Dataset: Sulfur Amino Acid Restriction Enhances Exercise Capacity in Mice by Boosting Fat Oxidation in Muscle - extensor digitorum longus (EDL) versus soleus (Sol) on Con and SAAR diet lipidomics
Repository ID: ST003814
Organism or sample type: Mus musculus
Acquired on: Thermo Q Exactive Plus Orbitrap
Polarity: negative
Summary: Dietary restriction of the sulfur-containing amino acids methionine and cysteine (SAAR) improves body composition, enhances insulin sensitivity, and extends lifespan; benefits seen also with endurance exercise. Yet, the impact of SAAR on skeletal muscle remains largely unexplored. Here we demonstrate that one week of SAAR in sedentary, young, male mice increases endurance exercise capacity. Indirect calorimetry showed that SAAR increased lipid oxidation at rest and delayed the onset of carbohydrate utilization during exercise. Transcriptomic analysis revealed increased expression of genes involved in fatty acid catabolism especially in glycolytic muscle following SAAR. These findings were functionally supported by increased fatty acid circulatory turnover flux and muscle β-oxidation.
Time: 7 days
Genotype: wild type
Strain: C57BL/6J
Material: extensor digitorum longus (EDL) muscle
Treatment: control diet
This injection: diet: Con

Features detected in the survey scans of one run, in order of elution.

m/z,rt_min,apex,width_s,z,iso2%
667.496,19.20,7.8e4,8,-,-
535.546,19.23,5.8e5,15,1,-
703.734,19.23,3.6e5,35,1,-
882.488,19.23,2.2e5,8,1,-
689.719,19.23,2.0e5,31,-,-
396.146,19.23,1.8e5,67,-,-
989.757,19.23,1.7e5,15,1,-
382.130,19.23,1.1e5,84,-,-
727.530,19.23,9.3e4,73,-,-
717.573,19.23,8.8e4,31,-,-
737.739,19.23,8.7e4,24,-,-
988.791,19.23,8.1e4,11,-,-
911.691,19.25,5.8e5,24,1,51
717.750,19.25,2.4e5,39,1,-
298.943,19.25,1.9e5,22,-,-
777.617,19.25,1.3e5,135,-,-
255.103,19.25,1.1e5,81,-,-
211.986,19.25,1.1e5,134,-,-
283.112,19.25,9.7e4,17,-,-
470.277,19.25,9.7e4,31,-,-
935.690,19.27,3.8e5,13,1,-
751.756,19.27,1.5e5,26,-,-
808.778,19.27,1.2e5,14,-,-
425.364,19.27,8.3e4,11,-,-
804.366,19.30,2.1e5,20,1,79
892.834,19.30,1.3e5,7,-,-
765.770,19.32,1.8e5,31,1,-
767.549,19.32,1.1e5,7,-,-
403.173,19.32,1.1e5,40,-,-
414.159,19.32,1.0e5,86,-,-
350.125,19.32,8.8e4,31,-,-
298.247,19.32,8.4e4,14,-,-
550.565,19.34,3.4e5,28,1,-
501.206,19.34,2.4e5,63,-,-
783.734,19.34,1.2e5,31,-,-
455.203,19.34,1.0e5,89,-,-
329.197,19.34,8.6e4,14,-,-
815.561,19.34,8.3e4,45,-,-
970.998,19.37,1.3e5,11,-,-
969.994,19.37,1.3e5,19,-,-
961.706,19.39,4.1e5,10,1,-
989.802,19.39,2.5e5,14,1,-
988.724,19.39,1.3e5,20,-,-
967.761,19.39,1.1e5,15,-,-
454.209,19.39,1.1e5,53,-,-
549.561,19.41,8.1e5,28,-,-
563.577,19.41,3.6e5,28,1,-
270.216,19.41,8.9e4,21,-,-
447.224,19.41,8.6e4,35,-,-
769.351,19.41,8.5e4,13,-,-
734.945,19.41,8.3e4,14,-,-
384.170,19.41,8.2e4,32,-,-
790.539,19.44,6.9e5,11,1,-
991.771,19.44,2.5e5,14,1,73
746.514,19.44,2.2e5,8,-,-
822.793,19.44,1.2e5,13,-,-
754.581,19.46,8.8e4,82,-,-
942.730,19.48,1.3e5,15,-,-
985.706,19.51,2.0e5,10,1,-
837.675,19.51,1.7e5,8,1,-
255.364,19.51,1.0e5,40,-,-
438.177,19.51,8.1e4,64,-,-
283.119,19.53,1.2e5,20,-,-
578.596,19.60,2.4e5,31,-,-
987.717,19.60,1.6e5,14,-,-
989.721,19.60,9.0e4,13,-,-
228.977,19.60,8.8e4,98,-,-
733.629,19.65,2.4e5,8,1,-
937.534,19.65,1.4e5,10,-,-
760.798,19.65,1.2e5,42,-,-
731.766,19.65,1.2e5,43,1,-
963.721,19.67,7.2e5,10,1,-
745.780,19.67,2.6e5,39,1,-
990.740,19.67,1.9e5,13,1,-
253.145,19.67,1.0e5,82,-,-
831.647,19.67,9.2e4,39,-,-
283.112,19.67,9.0e4,14,-,-
758.959,19.67,8.7e4,14,-,-
227.981,19.67,8.6e4,91,-,-
401.181,19.67,8.4e4,128,-,-
298.247,19.67,8.4e4,40,-,-
495.442,19.67,8.3e4,13,-,-
734.946,19.67,7.9e4,14,-,-
913.751,19.69,1.9e5,10,1,-
793.801,19.69,1.1e5,28,-,-
711.009,19.69,9.5e4,53,-,-
329.233,19.69,8.1e4,38,-,-
205.090,19.69,7.9e4,21,-,-
807.817,19.72,1.2e5,45,1,-
387.166,19.74,8.3e4,107,-,-
208.030,19.74,8.0e4,57,-,-
834.395,19.76,8.5e4,20,-,-
939.766,19.79,3.0e5,10,1,-
626.548,19.79,1.1e5,137,-,-
797.382,19.79,8.3e4,46,-,-
832.396,19.81,1.2e5,21,-,-
384.170,19.81,8.8e4,17,-,-
313.202,19.81,8.1e4,22,-,-
577.593,19.83,5.4e5,31,-,-
591.609,19.86,2.9e5,14,1,-
759.796,19.86,1.9e5,39,-,-
242.997,19.86,1.3e5,110,-,-
285.171,19.86,1.0e5,113,-,-
357.228,19.88,8.4e4,36,-,-
355.286,19.88,8.3e4,60,-,-
865.706,19.90,7.3e5,10,1,40
963.766,19.90,1.7e5,8,1,-
903.722,19.90,1.1e5,6,-,-
210.986,19.90,9.1e4,93,-,-
966.740,19.93,4.9e5,11,1,-
773.812,19.93,1.0e5,25,1,-
992.755,19.95,1.3e5,15,1,-
213.113,19.95,1.2e5,102,-,-
327.254,19.95,1.2e5,85,-,-
269.103,19.95,1.0e5,93,-,-
245.139,19.95,9.8e4,64,-,-
297.171,19.95,8.3e4,40,-,-
965.736,19.97,5.0e5,10,-,-
699.618,19.97,4.8e5,67,1,-
702.618,19.97,1.0e5,155,-,-
224.985,19.97,9.3e4,63,-,-
239.985,19.97,9.1e4,100,-,-
329.197,19.97,9.0e4,57,-,-
299.223,19.97,8.9e4,46,-,-
213.186,19.97,8.8e4,78,-,-
214.145,19.97,8.6e4,35,-,-
243.180,19.97,8.5e4,53,-,-
915.766,19.99,2.6e5,10,1,-
249.150,19.99,2.2e5,61,-,-
495.442,19.99,8.8e4,13,-,-
371.207,19.99,8.7e4,20,-,-
366.271,19.99,8.5e4,42,-,-
341.270,19.99,8.3e4,75,-,-
445.244,19.99,8.2e4,26,-,-
571.497,19.99,7.8e4,6,-,-
241.181,19.99,7.8e4,36,-,-
201.113,20.02,3.1e5,75,-,-
453.395,20.02,9.0e4,74,-,-
292.025,20.02,8.3e4,42,-,-
228.161,20.02,7.9e4,38,-,-
451.290,20.02,7.8e4,7,-,-
816.575,20.04,1.1e5,13,-,-
802.847,20.04,1.1e5,45,-,-
671.586,20.04,1.1e5,78,-,-
209.155,20.04,9.3e4,79,-,-
224.951,20.04,8.9e4,68,-,-
301.217,20.04,8.1e4,49,-,-
941.782,20.06,3.0e5,8,1,-
275.150,20.06,8.3e4,33,-,-
962.596,20.09,5.9e5,13,1,17
340.211,20.09,1.1e5,67,-,-
485.270,20.09,9.9e4,67,-,-
355.176,20.09,9.0e4,31,-,-
801.842,20.11,1.6e5,49,-,-
255.103,20.11,1.1e5,49,-,-
643.530,20.11,8.6e4,6,-,-
363.252,20.11,8.5e4,20,-,-
339.145,20.11,8.2e4,36,-,-
787.827,20.13,1.8e5,46,1,-
285.098,20.13,9.2e4,82,-,-
748.063,20.13,7.9e4,57,-,-
721.646,20.16,9.0e4,15,-,-
277.181,20.16,8.6e4,71,-,-
849.864,20.18,1.1e5,45,1,-
329.124,20.18,9.1e4,61,-,-
835.849,20.20,1.1e5,29,-,-
760.310,20.20,1.1e5,10,-,-
369.128,20.20,9.2e4,6,-,-
423.421,20.20,8.8e4,15,-,-
382.130,20.20,8.4e4,7,-,-
943.752,20.23,4.8e5,11,-,-
970.769,20.23,1.8e5,14,1,-
905.738,20.23,1.5e5,8,-,-
758.959,20.23,1.2e5,25,1,-
205.090,20.23,8.4e4,21,-,-
867.722,20.25,4.9e5,10,1,44
605.624,20.27,4.5e5,31,1,-
931.753,20.27,8.1e4,7,1,-
968.754,20.30,2.5e5,35,1,-
815.859,20.30,8.1e4,32,-,-
619.641,20.32,2.5e5,15,1,-
317.124,20.32,8.7e4,84,-,-
708.672,20.34,8.3e4,21,-,-
750.061,20.34,8.1e4,75,-,-
383.317,20.34,7.9e4,24,-,-
994.770,20.37,1.2e5,21,-,-
275.150,20.37,8.6e4,10,-,-
341.233,20.37,8.5e4,72,-,-
209.990,20.37,7.9e4,13,-,-
338.240,20.39,1.0e5,65,-,-
223.985,20.39,9.1e4,45,-,-
250.145,20.39,8.1e4,26,-,-
829.875,20.41,1.9e5,43,-,-
946.772,20.44,6.8e5,14,1,23
384.170,20.44,7.8e4,43,-,-
626.848,20.46,8.1e4,29,-,-
758.948,20.48,1.4e5,17,1,-
366.271,20.48,7.9e4,13,-,-
990.627,20.51,2.7e5,13,1,-
972.787,20.51,1.7e5,11,1,-
